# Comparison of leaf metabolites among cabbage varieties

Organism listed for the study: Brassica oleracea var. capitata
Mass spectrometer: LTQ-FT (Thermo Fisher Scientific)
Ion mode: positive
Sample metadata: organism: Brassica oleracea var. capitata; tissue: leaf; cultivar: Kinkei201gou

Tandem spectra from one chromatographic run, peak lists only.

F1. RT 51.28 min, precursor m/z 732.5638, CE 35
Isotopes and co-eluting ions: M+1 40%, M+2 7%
         m/z         相対強度
-------------------------
     552.503          103
     570.297          999
     619.529           46
     620.453          100

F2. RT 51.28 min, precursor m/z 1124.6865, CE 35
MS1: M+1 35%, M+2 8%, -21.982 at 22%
         m/z         相対強度
-------------------------
     994.512           57
     995.594           69
    1038.538           35
    1065.665          847
    1066.638          999
    1096.713           41
    1105.676          171
    1106.660          227

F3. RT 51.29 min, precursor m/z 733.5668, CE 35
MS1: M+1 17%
         m/z         相対強度
-------------------------
     455.302           40
     535.276           90
     553.568           76
     570.359          368
     571.529          999
     593.383          195
     594.392           43
     599.600          103
     612.293          169
     621.392          596
     622.290          183
     626.333           49
     653.262           51
     715.594           52

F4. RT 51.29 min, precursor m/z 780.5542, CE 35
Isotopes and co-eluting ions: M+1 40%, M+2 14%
         m/z         相対強度
-------------------------
     259.046          214
     281.227          336
     299.013          132
     342.074           78
     343.287          114
     355.323           64
     375.081           99
     408.390           93
     425.355           69
     439.501          106
     447.010          132
     448.129           66
     473.412          107
     500.163          999
     500.908           46
     502.360          410
     504.352           66
     507.279          159
     508.354           90
     516.055           90
     518.272          433
     520.271          369
     554.087          109
     572.316          121
     582.269           66
     597.540          203
     614.855          183
     650.629          145
     667.590          273
     668.515          192
     685.777          263
     702.594          281
     704.968          100
     714.117           94
     744.906          208
     761.858          275

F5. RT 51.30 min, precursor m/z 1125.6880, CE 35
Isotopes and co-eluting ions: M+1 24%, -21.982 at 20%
         m/z         相対強度
-------------------------
     995.579           83
     996.538           77
    1038.632           38
    1039.719           36
    1066.063          211
    1066.773          999
    1067.676          828
    1096.603           43
    1097.717           40
    1106.594          251
    1107.627          255

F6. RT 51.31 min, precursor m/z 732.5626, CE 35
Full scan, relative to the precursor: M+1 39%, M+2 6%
         m/z         相対強度
-------------------------
     552.485           97
     570.352          999
     619.367           49
     620.332           93

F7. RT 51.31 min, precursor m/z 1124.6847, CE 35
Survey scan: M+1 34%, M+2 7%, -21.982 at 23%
         m/z         相対強度
-------------------------
     994.603           75
     995.611           72
    1037.603           33
    1038.717           43
    1065.662          908
    1066.597          999
    1095.748           34
    1096.751           33
    1105.701          203
    1106.641          260

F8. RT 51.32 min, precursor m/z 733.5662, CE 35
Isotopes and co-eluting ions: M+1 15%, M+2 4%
         m/z         相対強度
-------------------------
     304.220           30
     553.564           75
     570.326          283
     571.342          999
     581.490           37
     589.495           31
     593.296           77
     594.406           44
     612.382          123
     621.425          506
     622.369          267
     623.384           48
     653.389           92
     701.397           32
     715.298           75
     715.909           36

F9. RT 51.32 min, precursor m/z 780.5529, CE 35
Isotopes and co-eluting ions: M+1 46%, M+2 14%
         m/z         相対強度
-------------------------
     283.189          263
     299.252          190
     425.376          108
     430.086           75
     431.156           77
     433.044          185
     447.166           90
     450.779          180
     475.336          148
     500.320          746
     502.267          341
     504.962          182
     505.978          231
     512.383           91
     518.320          510
     520.314          999
     563.279           69
     571.932           81
     572.557           76
     582.839           70
     594.873          162
     597.477          113
     598.225          212
     618.505          167
     652.266          104
     656.654          110
     667.648          589
     668.616          574
     694.358          182
     697.527          222
     722.651           73
     740.497          146
     744.889           81
     748.092          156
     762.312          420
     763.686          135

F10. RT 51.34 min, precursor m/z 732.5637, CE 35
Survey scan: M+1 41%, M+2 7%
         m/z         相対強度
-------------------------
     552.501           97
     570.407          999
     619.333           45
     620.512           95

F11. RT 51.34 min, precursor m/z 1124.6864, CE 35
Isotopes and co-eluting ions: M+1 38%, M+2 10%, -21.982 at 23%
         m/z         相対強度
-------------------------
     994.566           75
     995.618           67
    1037.675           35
    1065.665          999
    1066.637          858
    1095.598           38
    1105.592          218
    1106.600          201

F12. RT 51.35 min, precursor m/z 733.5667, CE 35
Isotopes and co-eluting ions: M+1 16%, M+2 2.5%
         m/z         相対強度
-------------------------
     453.299           53
     553.503           96
     570.450           91
     571.446          999
     593.178           94
     612.324          137
     621.385          476
     622.349          119
     623.298           37
     653.529           44
     715.405           55
     716.202           35

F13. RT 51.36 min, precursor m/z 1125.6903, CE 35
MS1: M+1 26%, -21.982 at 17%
         m/z         相対強度
-------------------------
     995.667           72
     996.713           59
    1039.617           33
    1066.589          994
    1067.629          999
    1097.730           49
    1106.592          214
    1107.600          256

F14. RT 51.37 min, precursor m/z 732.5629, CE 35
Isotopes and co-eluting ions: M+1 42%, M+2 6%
         m/z         相対強度
-------------------------
     552.405           75
     570.370          999
     620.552           70

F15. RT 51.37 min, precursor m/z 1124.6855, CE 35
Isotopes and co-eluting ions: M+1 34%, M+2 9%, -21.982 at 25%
         m/z         相対強度
-------------------------
     863.489           30
     994.565           67
     995.625           60
    1037.708           34
    1065.662          999
    1066.632          888
    1095.631           31
    1096.688           34
    1105.690          232
    1106.640          240

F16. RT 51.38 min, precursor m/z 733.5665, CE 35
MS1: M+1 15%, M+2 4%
         m/z         相対強度
-------------------------
     453.174           32
     553.271          116
     570.342          188
     571.426          999
     593.167           47
     594.195           38
     599.386           47
     612.142          146
     621.314          532
     622.276          191
     623.330           46
     653.400          130
     715.476           44

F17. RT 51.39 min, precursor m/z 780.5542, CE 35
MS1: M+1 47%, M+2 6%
         m/z         相対強度
-------------------------
     273.019          112
     284.066          205
     295.290          123
     390.331          241
     449.245          199
     500.599          101
     502.169          370
     512.180          149
     518.375          275
     532.875          183
     542.166          133
     556.423          102
     566.947          172
     569.604          134
     572.454          308
     582.413          178
     584.475           82
     585.523           90
     595.352          176
     629.461          299
     664.356          149
     667.753          200
     668.502          999
     683.224          175
     694.398          276
     697.326          502
     722.402          167
     723.435          135
     731.339           90
     744.473          445
     745.243          158
     747.636          224
     751.638          145
     753.399           98
     762.728          791
     763.698          202

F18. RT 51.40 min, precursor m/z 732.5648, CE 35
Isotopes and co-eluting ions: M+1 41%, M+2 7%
         m/z         相対強度
-------------------------
     552.415           95
     569.885          101
     570.488          999
     620.509          124
     714.302           32

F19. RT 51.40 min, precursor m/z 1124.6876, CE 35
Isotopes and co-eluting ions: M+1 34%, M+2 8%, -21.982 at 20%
         m/z         相対強度
-------------------------
     994.578           75
     995.666           65
    1037.656           33
    1038.650           42
    1065.604          988
    1066.618          999
    1095.654           39
    1096.679           41
    1105.683          229
    1106.661          231

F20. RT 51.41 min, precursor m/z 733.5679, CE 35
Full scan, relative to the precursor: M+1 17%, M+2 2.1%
         m/z         相対強度
-------------------------
     451.856           36
     552.599           78
     553.410          112
     570.371          152
     571.383          999
     594.433           66
     599.367           47
     612.271          112
     621.425          626
     622.307          115
     635.522           43
     653.294           64
     711.321           31
     715.200           36
     716.547           51

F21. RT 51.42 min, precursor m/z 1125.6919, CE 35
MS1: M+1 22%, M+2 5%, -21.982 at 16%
         m/z         相対強度
-------------------------
     995.796           66
     996.629           56
    1039.682           41
    1066.584          834
    1067.582          999
    1097.673           46
    1106.652          158
    1107.726          258

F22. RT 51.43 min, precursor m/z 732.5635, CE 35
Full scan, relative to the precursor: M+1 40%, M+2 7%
         m/z         相対強度
-------------------------
     552.560           93
     570.326          999
     620.548          108

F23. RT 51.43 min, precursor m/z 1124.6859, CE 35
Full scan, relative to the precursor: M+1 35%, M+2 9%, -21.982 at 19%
         m/z         相対強度
-------------------------
     994.630           31
     995.543           65
    1038.611           34
    1065.577          437
    1066.598          999
    1105.727          104
    1106.653          243

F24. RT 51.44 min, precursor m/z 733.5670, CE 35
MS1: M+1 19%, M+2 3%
         m/z         相対強度
-------------------------
     511.797           44
     553.236          118
     553.925           68
     570.428          276
     571.372          999
     593.327          114
     594.596           38
     612.316          248
     613.164           44
     621.342          467
     622.170          225
     623.243           58
     635.474           77
     653.600           38
     715.143           97

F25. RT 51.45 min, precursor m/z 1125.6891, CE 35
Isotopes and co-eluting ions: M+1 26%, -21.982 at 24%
         m/z         相対強度
-------------------------
     995.656           84
     996.616           62
    1038.685           34
    1039.600           35
    1065.961          139
    1066.693          999
    1067.638          924
    1096.643           38
    1097.631           39
    1106.585          249
    1107.654          235

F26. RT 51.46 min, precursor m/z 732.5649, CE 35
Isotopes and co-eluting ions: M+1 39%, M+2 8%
         m/z         相対強度
-------------------------
     552.420          107
     570.431          999
     620.526          133

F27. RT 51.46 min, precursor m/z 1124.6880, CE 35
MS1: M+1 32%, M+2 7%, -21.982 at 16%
         m/z         相対強度
-------------------------
     994.585           67
     995.578           73
    1037.716           35
    1065.644          928
    1066.606          999
    1096.622           36
    1105.654          223
    1106.650          278

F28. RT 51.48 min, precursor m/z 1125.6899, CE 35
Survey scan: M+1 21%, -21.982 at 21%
         m/z         相対強度
-------------------------
     995.605           40
     996.615           63
    1039.571           42
    1065.596           45
    1066.729          559
    1067.633          999
    1097.704           34
    1106.672           99
    1107.689          298

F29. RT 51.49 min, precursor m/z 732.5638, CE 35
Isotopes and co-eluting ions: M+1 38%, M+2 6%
         m/z         相対強度
-------------------------
     552.480           80
     570.331          999
     619.311           35
     620.426           95

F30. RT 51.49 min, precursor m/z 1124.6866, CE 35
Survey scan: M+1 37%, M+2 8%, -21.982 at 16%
         m/z         相対強度
-------------------------
     994.574           65
     995.592           71
    1038.595           40
    1065.645          812
    1066.613          999
    1096.630           51
    1105.671          175
    1106.680          254

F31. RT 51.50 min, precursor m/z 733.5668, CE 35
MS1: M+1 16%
         m/z         相対強度
-------------------------
     570.382          145
     571.352          999
     593.434           59
     599.493           61
     612.417          149
     621.420          707
     622.334           61
     654.392           41
     669.276           72
     672.978           60
     688.449           40
     715.541           87
     716.341           73

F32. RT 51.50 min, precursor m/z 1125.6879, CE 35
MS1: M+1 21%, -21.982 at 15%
         m/z         相対強度
-------------------------
     995.654           59
     996.639           49
    1039.736           32
    1066.576          999
    1067.584          911
    1096.701           36
    1106.657          193
    1107.657          224

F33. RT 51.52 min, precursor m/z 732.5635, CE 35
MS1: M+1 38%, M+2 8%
         m/z         相対強度
-------------------------
     552.493           83
     570.367          999
     619.614           39
     620.453          122

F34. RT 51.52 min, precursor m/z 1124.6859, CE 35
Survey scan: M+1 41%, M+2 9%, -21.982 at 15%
         m/z         相対強度
-------------------------
     994.623           80
     995.600           63
    1037.628           39
    1038.618           33
    1065.717          999
    1066.633          906
    1095.607           35
    1105.676          232
    1106.650          225

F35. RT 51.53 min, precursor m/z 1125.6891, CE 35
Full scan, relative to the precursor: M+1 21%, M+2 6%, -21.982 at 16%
         m/z         相対強度
-------------------------
     995.578           67
     996.594           58
    1038.786           31
    1066.571          999
    1067.640          959
    1096.630           32
    1097.747           39
    1106.617          220
    1107.633          280

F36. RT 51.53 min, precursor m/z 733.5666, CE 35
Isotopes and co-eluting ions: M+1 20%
         m/z         相対強度
-------------------------
     223.063           41
     483.488           31
     553.521          139
     570.485          191
     571.342          999
     599.623           57
     612.254          128
     621.348          557
     623.388          103
     653.275           84
     669.158           98
     702.173           32

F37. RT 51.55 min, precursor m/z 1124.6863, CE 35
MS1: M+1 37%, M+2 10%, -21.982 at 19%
         m/z         相対強度
-------------------------
     994.572           47
     995.627           73
    1038.714           46
    1065.698          647
    1066.645          999
    1096.749           39
    1105.626          144
    1106.617          238

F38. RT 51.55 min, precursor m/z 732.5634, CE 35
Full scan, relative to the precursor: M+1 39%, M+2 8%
         m/z         相対強度
-------------------------
     552.484           77
     570.399          999
     620.388          263
     622.387           31
     701.007           31

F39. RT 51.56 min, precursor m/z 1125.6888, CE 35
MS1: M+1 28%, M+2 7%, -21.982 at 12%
         m/z         相対強度
-------------------------
     995.670           68
     996.585           50
    1038.772           38
    1039.667           37
    1065.992          201
    1066.639          999
    1067.596          841
    1096.569           45
    1097.684           30
    1106.628          270
    1107.625          241

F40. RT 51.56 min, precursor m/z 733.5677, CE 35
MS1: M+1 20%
         m/z         相対強度
-------------------------
     324.754           37
     453.214           54
     518.490           34
     552.825           75
     553.453           86
     565.645           42
     570.506          212
     571.498          739
     593.230           94
     594.923           36
     599.474           78
     612.236          241
     621.330          999
     622.444          160
     623.306          230
     626.024           51
     633.233           33
     653.460           75
     668.957          150
     669.632           62
     685.552           42
     687.324           58
     701.206           31
     710.179           50
     715.293          163
